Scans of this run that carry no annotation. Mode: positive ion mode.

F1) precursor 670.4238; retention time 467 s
123.0418 20
123.0810 12
137.0572 15
181.0844 18
197.0782 12
209.0798 19
237.1109 21
251.1255 8
255.1223 12
267.1163 8
295.1506 11
311.1503 11
323.1481 10
325.1311 9
329.1562 12
339.1451 9
341.1591 13
670.4224 100

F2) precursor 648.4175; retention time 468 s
123.0420 14
123.0817 11
131.0709 11
137.0571 16
179.1070 7
181.0837 16
195.0998 7
197.0810 8
209.0794 9
251.1242 7
255.1235 8
267.1229 9
295.1535 6
329.1588 17
343.1753 7
385.1855 7
645.4457 7
648.4108 100

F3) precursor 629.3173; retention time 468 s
123.0417 24
123.0807 18
137.0582 20
179.0695 15
181.0859 30
195.1009 15
197.0798 24
209.0801 24
211.0958 13
237.1109 16
267.1197 13
311.1451 16
325.1613 15
327.1445 12
329.1595 19
626.3953 100
626.8971 94
627.4013 32

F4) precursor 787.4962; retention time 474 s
123.0419 11
123.0805 7
131.0700 7
137.0568 11
139.0739 6
157.1212 7
193.0833 8
195.0973 6
197.0777 13
209.0780 12
221.1175 6
237.1099 7
253.1048 8
255.1182 8
267.1203 6
381.1905 6
751.4875 9
787.4937 100

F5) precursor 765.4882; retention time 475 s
97.0658 5
99.0801 5
115.0757 4
123.0400 10
123.0810 5
131.0701 13
137.0565 5
181.0840 8
195.1008 6
197.0785 8
209.0788 7
237.1121 5
255.1227 8
323.1489 5
329.1592 5
385.1826 5
729.4754 4
765.4803 100

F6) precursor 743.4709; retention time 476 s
97.0636 5
123.0418 11
123.0800 6
131.0699 7
137.0574 6
181.0829 8
195.0991 8
197.0777 6
209.0776 6
253.1043 7
255.1212 5
267.1208 6
295.1523 7
329.1571 6
385.1830 6
397.1839 5
425.2114 5
743.4653 100

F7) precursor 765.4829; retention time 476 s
123.0414 8
123.0816 5
131.0686 8
169.0863 5
179.1054 4
181.0843 7
193.0835 6
197.0796 9
209.0797 5
211.0924 8
237.1076 5
255.1179 6
267.1189 5
295.1530 6
729.4778 6
729.9652 5
763.4119 4
765.4795 100

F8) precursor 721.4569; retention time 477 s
97.0639 4
123.0421 8
123.0805 6
137.0562 6
157.1241 4
181.0825 6
193.0839 4
195.0986 4
197.0760 4
209.0775 4
237.1102 6
253.1058 4
255.1195 7
329.1562 7
341.1582 5
381.1887 4
403.1915 6
721.4521 100

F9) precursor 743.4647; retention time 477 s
123.0409 15
123.0801 8
131.0686 8
137.0570 11
179.1044 7
181.0834 12
195.1001 8
197.0786 10
209.0778 16
211.0941 8
237.1113 10
255.1191 9
367.1724 8
369.1851 8
411.2010 7
707.4526 9
741.3646 7
743.4654 100

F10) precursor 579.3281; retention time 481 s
123.0416 6
123.0791 10
180.9897 55
181.0824 7
193.0834 5
216.9911 10
219.0043 12
235.0000 41
237.0518 12
244.9843 27
262.9951 100
263.9993 7
293.1317 7
295.1525 5
319.0585 18
323.1458 6
329.1581 7
375.1216 6

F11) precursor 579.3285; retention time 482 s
123.0403 9
152.9945 7
162.9789 11
180.9888 57
195.1000 6
197.0779 6
198.9994 8
216.9885 14
219.0037 9
234.9989 31
237.0500 11
237.1098 9
244.9831 22
262.9951 100
263.9975 8
293.1264 6
319.0581 17
449.1898 8

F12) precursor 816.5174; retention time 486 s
123.0416 15
131.0699 12
137.0555 8
157.1213 6
179.0656 7
179.1059 6
181.0833 8
195.0981 7
197.0781 9
209.0780 15
223.0962 6
237.1108 7
251.1263 9
253.1382 6
267.1217 6
295.1541 7
443.2204 8
816.5115 100

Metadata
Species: Homo sapiens
Acquired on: maXis
Study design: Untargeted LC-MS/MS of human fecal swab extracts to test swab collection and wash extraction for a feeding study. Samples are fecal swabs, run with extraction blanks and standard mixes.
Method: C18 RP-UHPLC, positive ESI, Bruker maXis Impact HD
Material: feces (swab extract)
Extract: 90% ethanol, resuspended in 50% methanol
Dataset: feeding study
